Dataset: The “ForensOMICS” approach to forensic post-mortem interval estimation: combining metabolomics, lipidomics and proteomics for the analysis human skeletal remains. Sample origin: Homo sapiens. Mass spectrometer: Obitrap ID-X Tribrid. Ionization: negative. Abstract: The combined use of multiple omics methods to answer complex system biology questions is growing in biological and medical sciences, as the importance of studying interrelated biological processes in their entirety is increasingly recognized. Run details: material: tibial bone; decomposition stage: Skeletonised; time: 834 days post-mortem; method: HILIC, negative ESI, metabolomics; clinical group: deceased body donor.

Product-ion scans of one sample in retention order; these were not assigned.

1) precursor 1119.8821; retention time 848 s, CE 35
mz <- c(107.908, 141.837, 148.988, 170.846, 222.237, 240.839, 453.286, 484.151, 484.187, 570.018, 688.734, 941.778, 942.785, 1056.870)
intensity <- c(4, 5, 6, 6, 7, 8, 7, 9, 8, 8, 8, 22, 100, 15)

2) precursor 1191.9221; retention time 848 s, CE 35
mz <- c(117.031, 137.048, 216.135, 236.017, 237.166, 263.732, 301.023, 311.711, 345.219, 729.730, 730.252, 736.268, 997.782, 1013.820, 1055.866)
intensity <- c(9, 8, 10, 9, 9, 11, 11, 10, 11, 10, 12, 13, 16, 100, 79)

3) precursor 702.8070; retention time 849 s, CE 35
mz <- c(104.847, 142.148, 148.925, 164.927, 174.956, 221.260, 224.763, 263.749, 274.330, 277.829, 294.886, 304.915, 430.863, 497.377, 517.363, 647.973)
intensity <- c(53, 51, 53, 68, 83, 63, 55, 49, 49, 53, 67, 100, 54, 53, 53, 47)

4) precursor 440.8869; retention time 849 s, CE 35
mz <- c(82.896, 98.000, 110.024, 146.960, 151.032, 174.955, 213.789, 229.851, 304.913, 378.427, 413.085)
intensity <- c(5, 5, 5, 37, 5, 100, 6, 5, 92, 4, 4)

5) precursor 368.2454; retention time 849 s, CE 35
mz <- c(73.979, 136.136, 224.076, 324.092, 353.727)
intensity <- c(30, 26, 55, 100, 30)

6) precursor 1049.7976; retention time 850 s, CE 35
mz <- c(109.843, 248.202, 463.855, 488.385, 577.215, 591.782, 820.275, 945.783)
intensity <- c(55, 91, 91, 85, 91, 100, 92, 88)

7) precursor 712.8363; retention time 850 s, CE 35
mz <- c(150.036, 174.956, 304.915, 359.272, 372.903, 404.105, 435.358, 490.953)
intensity <- c(15, 72, 100, 24, 24, 17, 15, 19)

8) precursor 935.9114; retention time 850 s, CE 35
mz <- c(95.080, 98.058, 103.076, 127.979, 159.918, 163.093, 219.089, 263.322, 635.578, 648.328, 660.314)
intensity <- c(40, 51, 51, 72, 89, 70, 77, 96, 100, 99, 93)

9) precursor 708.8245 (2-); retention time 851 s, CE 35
mz <- c(147.297, 147.306, 147.316, 147.326, 147.334, 164.926, 173.403, 173.412, 174.955, 185.196, 200.143, 300.902, 330.785, 368.888, 393.748, 593.027, 878.679, 1089.092)
intensity <- c(24, 52, 73, 30, 30, 37, 100, 39, 23, 19, 23, 31, 22, 42, 21, 22, 23, 20)

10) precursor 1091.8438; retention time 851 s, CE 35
mz <- c(138.904, 150.077, 203.225, 264.733, 304.148, 317.074, 376.966, 577.365, 619.849)
intensity <- c(63, 62, 78, 81, 100, 83, 91, 98, 80)

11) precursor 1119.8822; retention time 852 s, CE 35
mz <- c(105.146, 108.916, 116.025, 140.910, 156.828, 229.994, 234.050, 631.095, 941.784, 942.784)
intensity <- c(4, 4, 5, 6, 5, 7, 6, 8, 16, 100)

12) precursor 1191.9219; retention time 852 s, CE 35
mz <- c(111.108, 112.893, 112.923, 117.982, 147.822, 179.791, 195.771, 378.307, 667.977, 1013.821, 1014.824, 1056.870)
intensity <- c(8, 8, 8, 10, 12, 12, 13, 15, 15, 18, 100, 85)

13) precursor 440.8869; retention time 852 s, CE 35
mz <- c(125.841, 146.960, 166.814, 174.955, 285.862, 304.913, 341.091, 423.310)
intensity <- c(6, 27, 6, 100, 5, 94, 5, 5)

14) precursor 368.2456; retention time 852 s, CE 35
mz <- c(142.102, 199.044, 224.076, 260.173, 296.098, 324.092)
intensity <- c(49, 45, 49, 35, 66, 100)

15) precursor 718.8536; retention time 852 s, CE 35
mz <- c(174.931, 174.956, 177.898, 201.077, 219.803, 242.944, 244.795, 264.166, 296.789, 310.932, 378.920, 389.456, 399.133, 462.340, 655.721)
intensity <- c(18, 100, 18, 17, 19, 53, 19, 21, 19, 45, 52, 23, 24, 24, 21)

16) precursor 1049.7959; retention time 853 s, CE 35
mz <- c(104.908, 107.957, 108.889, 112.014, 125.138, 167.108, 188.789, 199.906, 330.172, 341.337, 406.488, 646.663, 896.083)
intensity <- c(45, 58, 46, 52, 62, 99, 83, 71, 91, 80, 90, 86, 100)

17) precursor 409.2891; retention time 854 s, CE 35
mz <- c(87.979, 144.852, 262.277, 341.933)
intensity <- c(92, 93, 96, 100)

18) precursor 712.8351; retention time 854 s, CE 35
mz <- c(174.185, 174.957, 178.155, 304.914, 342.362, 372.901, 485.206, 539.647, 667.224)
intensity <- c(17, 100, 17, 96, 17, 27, 18, 17, 22)

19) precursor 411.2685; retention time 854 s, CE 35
mz <- c(78.918, 80.057, 82.064, 106.946, 132.038, 139.150, 216.217, 387.978)
intensity <- c(100, 31, 30, 31, 31, 29, 32, 33)

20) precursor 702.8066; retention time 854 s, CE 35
mz <- c(142.079, 164.927, 174.956, 179.829, 203.108, 294.885, 304.914, 368.454, 385.772, 700.487)
intensity <- c(44, 65, 83, 42, 45, 100, 86, 43, 54, 59)

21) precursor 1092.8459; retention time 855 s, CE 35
mz <- c(106.846, 124.846, 276.310, 289.239, 303.001, 361.875, 712.822, 1082.462)
intensity <- c(54, 58, 87, 91, 95, 94, 100, 97)

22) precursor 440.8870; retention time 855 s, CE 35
mz <- c(68.613, 95.793, 135.402, 146.960, 171.346, 173.400, 173.409, 174.690, 174.955, 177.617, 209.448, 304.913, 307.387)
intensity <- c(5, 4, 5, 29, 5, 7, 41, 4, 100, 5, 5, 78, 5)

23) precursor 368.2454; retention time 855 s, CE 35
mz <- c(83.036, 132.936, 198.004, 210.848, 224.076, 296.097, 300.780, 324.092)
intensity <- c(39, 43, 44, 45, 72, 89, 45, 100)

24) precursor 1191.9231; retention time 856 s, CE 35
mz <- c(127.878, 139.135, 150.170, 171.952, 196.960, 314.239, 348.734, 629.875, 671.047, 672.554, 940.405, 1013.819, 1055.867)
intensity <- c(11, 11, 11, 11, 12, 15, 14, 16, 14, 14, 16, 100, 82)

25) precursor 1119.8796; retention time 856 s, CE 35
mz <- c(110.852, 111.928, 126.900, 161.001, 181.882, 270.902, 287.066, 352.154, 525.075, 622.988, 684.271, 941.781)
intensity <- c(3, 3, 3, 4, 5, 5, 5, 6, 5, 7, 6, 100)

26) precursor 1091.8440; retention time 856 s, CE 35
mz <- c(127.133, 146.990, 346.982, 421.854, 427.659, 548.672)
intensity <- c(63, 67, 96, 84, 100, 88)

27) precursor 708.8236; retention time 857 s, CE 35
mz <- c(164.927, 174.956, 242.944, 300.903, 368.892)
intensity <- c(61, 100, 31, 24, 26)

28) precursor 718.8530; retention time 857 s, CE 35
mz <- c(83.893, 126.092, 142.911, 174.956, 242.943, 310.931, 378.918, 521.605)
intensity <- c(24, 24, 21, 100, 24, 30, 32, 24)

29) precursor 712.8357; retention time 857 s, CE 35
mz <- c(161.992, 174.956, 180.038, 304.915, 358.286, 372.903, 426.015)
intensity <- c(14, 67, 14, 100, 16, 30, 15)

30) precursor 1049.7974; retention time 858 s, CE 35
mz <- c(104.858, 136.865, 149.915, 216.846, 241.827, 293.026, 475.755, 552.262, 598.753, 648.353, 661.334)
intensity <- c(41, 60, 63, 70, 66, 71, 89, 84, 97, 74, 100)

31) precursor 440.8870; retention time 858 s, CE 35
mz <- c(138.018, 139.951, 146.960, 174.955, 232.914, 233.229, 241.075, 304.913, 324.251)
intensity <- c(4, 5, 37, 100, 5, 5, 5, 80, 6)

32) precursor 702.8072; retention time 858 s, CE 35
mz <- c(174.956, 178.053, 200.912, 294.884, 304.915, 448.482, 574.537, 694.398)
intensity <- c(60, 42, 40, 82, 100, 42, 34, 42)

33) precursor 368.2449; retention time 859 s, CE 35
mz <- c(63.936, 103.941, 208.837, 224.076, 296.097, 324.092)
intensity <- c(32, 38, 39, 81, 64, 100)

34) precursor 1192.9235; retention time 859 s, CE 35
mz <- c(114.958, 126.102, 164.179, 167.032, 170.105, 183.153, 403.267, 417.084, 501.711, 520.657, 998.799, 1010.401, 1014.821, 1035.360, 1056.868)
intensity <- c(8, 9, 10, 10, 10, 9, 14, 11, 12, 12, 18, 13, 70, 14, 100)

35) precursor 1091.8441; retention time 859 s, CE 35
mz <- c(120.848, 157.063, 157.859, 181.981, 277.053, 601.682, 611.406, 1067.007)
intensity <- c(54, 66, 64, 62, 78, 89, 100, 81)

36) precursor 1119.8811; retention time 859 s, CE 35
mz <- c(117.931, 118.072, 126.880, 141.033, 147.880, 274.142, 461.952, 726.826, 824.371, 939.432, 941.781, 1055.861)
intensity <- c(3, 3, 3, 3, 3, 4, 5, 5, 5, 5, 100, 12)

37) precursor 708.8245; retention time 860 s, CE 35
mz <- c(107.845, 130.956, 134.925, 138.120, 164.928, 174.956, 175.995, 188.786, 225.920, 231.939, 232.915, 368.889, 422.836, 502.177, 582.314)
intensity <- c(37, 32, 32, 31, 100, 99, 35, 31, 31, 32, 46, 49, 36, 33, 36)

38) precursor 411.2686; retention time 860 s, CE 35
mz <- c(78.918, 138.927, 155.002, 332.971)
intensity <- c(100, 43, 36, 42)

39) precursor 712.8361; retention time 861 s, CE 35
mz <- c(103.961, 163.900, 174.956, 304.895, 304.915, 309.273, 350.107, 372.903, 440.890, 508.396, 519.379, 670.439)
intensity <- c(19, 19, 69, 30, 100, 20, 20, 24, 26, 21, 18, 22)

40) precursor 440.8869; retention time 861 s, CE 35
mz <- c(146.960, 174.955, 304.913, 338.859)
intensity <- c(34, 100, 84, 5)

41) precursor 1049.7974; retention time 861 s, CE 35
mz <- c(105.999, 163.094, 259.963, 320.792, 392.131, 397.050, 710.985, 910.585)
intensity <- c(49, 55, 67, 76, 76, 100, 75, 81)

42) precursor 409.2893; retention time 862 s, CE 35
mz <- c(100.085, 110.021, 112.114, 120.113, 124.936, 162.880, 187.169, 284.089)
intensity <- c(84, 82, 79, 83, 100, 77, 96, 92)

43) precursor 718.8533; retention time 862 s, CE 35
mz <- c(140.885, 146.961, 174.956, 242.944, 310.931, 378.919, 388.675, 430.891)
intensity <- c(15, 21, 100, 33, 21, 45, 18, 15)

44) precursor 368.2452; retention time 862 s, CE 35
mz <- c(65.018, 158.855, 224.075, 296.096, 309.786, 324.091, 342.711)
intensity <- c(32, 30, 40, 55, 33, 100, 33)

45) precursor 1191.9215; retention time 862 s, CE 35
mz <- c(130.033, 171.963, 177.220, 239.896, 290.175, 529.116, 871.709, 998.791, 1014.823, 1056.870)
intensity <- c(10, 10, 11, 11, 11, 12, 16, 14, 100, 84)

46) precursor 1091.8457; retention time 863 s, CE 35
mz <- c(111.960, 124.042, 253.211, 723.930, 768.291, 789.408, 944.238, 986.905)
intensity <- c(44, 50, 77, 85, 76, 79, 86, 100)

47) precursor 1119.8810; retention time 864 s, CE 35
mz <- c(105.994, 114.975, 149.971, 163.192, 174.088, 215.144, 254.913, 316.708, 529.379, 592.036, 706.228, 941.781, 1055.866, 1117.175)
intensity <- c(3, 3, 4, 4, 4, 4, 5, 4, 5, 5, 5, 100, 13, 6)

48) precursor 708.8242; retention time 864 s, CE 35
mz <- c(120.036, 164.927, 174.949, 174.956, 222.899, 300.902, 313.942, 368.892, 505.050, 622.599)
intensity <- c(25, 55, 25, 100, 26, 39, 32, 76, 34, 32)

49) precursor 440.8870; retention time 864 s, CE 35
mz <- c(118.156, 121.943, 122.882, 131.153, 146.960, 174.955, 197.794, 221.265, 300.313, 304.913)
intensity <- c(5, 5, 5, 5, 38, 100, 5, 7, 5, 94)

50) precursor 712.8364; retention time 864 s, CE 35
mz <- c(126.971, 174.956, 182.825, 214.111, 304.914, 372.903, 381.948, 440.890, 461.756, 623.793)
intensity <- c(24, 100, 22, 23, 100, 26, 22, 30, 24, 23)

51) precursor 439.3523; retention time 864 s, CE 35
mz <- c(138.929, 146.961, 166.923, 174.955, 204.762, 234.911, 237.890, 366.249, 410.778, 420.330)
intensity <- c(35, 35, 100, 44, 30, 38, 33, 33, 26, 38)

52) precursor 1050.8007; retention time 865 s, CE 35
mz <- c(114.957, 115.994, 139.141, 196.830, 233.994, 256.946, 268.752, 273.814, 310.272, 319.171, 324.276, 357.879, 833.424, 1017.626, 1038.576)
intensity <- c(55, 52, 69, 77, 76, 98, 87, 80, 82, 87, 88, 95, 93, 93, 100)

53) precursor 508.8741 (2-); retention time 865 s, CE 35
mz <- c(121.450, 139.969, 146.960, 173.401, 173.410, 174.955, 208.462, 212.565, 218.628, 247.178, 304.912, 372.899, 431.530, 483.967, 543.628, 623.804, 671.289, 705.212)
intensity <- c(3, 3, 6, 15, 26, 45, 4, 4, 4, 4, 100, 13, 4, 4, 4, 5, 5, 5)

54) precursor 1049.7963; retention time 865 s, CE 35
mz <- c(106.082, 109.857, 115.090, 134.984, 612.956, 631.642)
intensity <- c(70, 59, 62, 68, 92, 100)

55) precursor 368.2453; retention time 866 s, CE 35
mz <- c(187.118, 187.138, 195.021, 267.103, 296.098, 324.092)
intensity <- c(55, 54, 55, 54, 100, 100)

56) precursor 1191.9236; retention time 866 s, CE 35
mz <- c(169.904, 174.132, 290.811, 297.187, 369.054, 463.491, 997.788, 1013.821, 1055.867)
intensity <- c(8, 8, 8, 9, 9, 9, 17, 100, 68)

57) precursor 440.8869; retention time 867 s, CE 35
mz <- c(81.112, 99.898, 110.140, 146.960, 174.955, 175.842, 242.096, 255.942, 270.933, 277.241, 304.913)
intensity <- c(5, 5, 5, 22, 100, 5, 5, 5, 5, 5, 75)

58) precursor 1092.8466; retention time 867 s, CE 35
mz <- c(118.030, 164.004, 180.084, 195.985, 199.071, 292.021, 661.047)
intensity <- c(59, 53, 68, 60, 65, 67, 100)

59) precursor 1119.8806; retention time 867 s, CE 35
mz <- c(125.984, 163.956, 436.386, 573.033, 874.691, 900.836, 941.781, 942.783, 1056.869)
intensity <- c(5, 6, 7, 8, 8, 7, 24, 100, 11)

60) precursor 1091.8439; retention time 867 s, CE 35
mz <- c(115.854, 122.879, 127.970, 140.146, 142.019, 245.157, 270.310, 317.770, 318.892, 325.212, 439.530, 626.328, 644.083)
intensity <- c(68, 65, 81, 73, 67, 91, 85, 90, 81, 90, 95, 94, 100)

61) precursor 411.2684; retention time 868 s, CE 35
mz <- c(69.881, 78.918, 88.940, 104.116, 148.949, 177.892, 207.164, 352.941)
intensity <- c(43, 100, 48, 51, 49, 45, 46, 46)

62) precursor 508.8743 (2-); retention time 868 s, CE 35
mz <- c(105.213, 106.537, 107.569, 135.774, 138.882, 173.405, 174.955, 208.172, 211.889, 213.970, 254.581, 304.912, 372.900, 405.663, 578.947, 612.728, 734.118, 864.370)
intensity <- c(2, 2, 2, 2, 3, 25, 48, 3, 3, 3, 3, 100, 15, 3, 4, 4, 4, 4)

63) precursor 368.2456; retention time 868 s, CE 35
mz <- c(171.998, 224.076, 226.898, 256.936, 296.097, 324.093)
intensity <- c(47, 90, 49, 47, 100, 95)

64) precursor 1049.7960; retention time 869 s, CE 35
mz <- c(115.864, 156.848, 305.256, 512.360, 704.162)
intensity <- c(68, 74, 89, 99, 100)

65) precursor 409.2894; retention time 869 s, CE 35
mz <- c(92.396, 93.625, 136.860, 147.285, 147.294, 147.302, 147.312, 147.321, 147.331, 147.340, 173.408, 173.658, 278.740, 331.584)
intensity <- c(12, 14, 11, 19, 22, 29, 56, 25, 15, 12, 100, 14, 12, 14)

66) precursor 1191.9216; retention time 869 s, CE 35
mz <- c(129.090, 144.830, 200.955, 242.798, 339.867, 448.376, 998.793, 1013.816, 1014.821, 1056.869, 1144.714)
intensity <- c(9, 8, 9, 10, 11, 12, 16, 19, 90, 100, 14)

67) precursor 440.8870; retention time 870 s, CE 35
mz <- c(75.882, 125.840, 146.961, 174.955, 287.333, 304.913, 419.992)
intensity <- c(5, 5, 27, 100, 5, 77, 7)

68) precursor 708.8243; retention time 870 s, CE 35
mz <- c(91.062, 164.928, 174.957, 200.986, 232.902, 232.914, 300.903, 310.311, 328.317, 353.890, 368.889, 399.020, 469.687, 507.885, 525.045, 548.250)
intensity <- c(31, 79, 100, 28, 31, 60, 47, 33, 29, 30, 56, 27, 27, 30, 30, 29)

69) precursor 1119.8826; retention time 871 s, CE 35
mz <- c(111.037, 132.877, 158.203, 218.811, 619.774, 687.492, 941.781, 1042.312, 1055.865)
intensity <- c(3, 3, 3, 4, 6, 5, 100, 5, 6)

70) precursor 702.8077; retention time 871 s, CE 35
mz <- c(92.999, 164.927, 174.956, 176.988, 239.201, 244.222, 274.196, 294.885, 304.915, 321.689, 355.010, 355.072, 381.279, 382.994, 441.445, 598.266)
intensity <- c(24, 34, 50, 23, 25, 21, 25, 26, 100, 23, 22, 28, 23, 24, 23, 23)

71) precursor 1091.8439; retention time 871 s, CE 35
mz <- c(148.096, 243.022, 316.769, 639.223, 798.886, 847.659, 1061.172)
intensity <- c(72, 73, 89, 83, 100, 97, 88)

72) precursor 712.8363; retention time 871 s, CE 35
mz <- c(81.892, 88.909, 122.163, 146.961, 174.956, 180.015, 304.915, 440.890, 578.245)
intensity <- c(16, 19, 20, 21, 54, 16, 100, 25, 18)

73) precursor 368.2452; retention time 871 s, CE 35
mz <- c(83.119, 224.076, 296.096, 324.092, 358.988)
intensity <- c(31, 49, 36, 100, 34)

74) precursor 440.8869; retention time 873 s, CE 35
mz <- c(68.969, 77.011, 146.960, 174.955, 217.005, 227.247, 248.923, 304.913, 349.946, 363.131)
intensity <- c(5, 6, 31, 100, 5, 5, 7, 78, 6, 6)
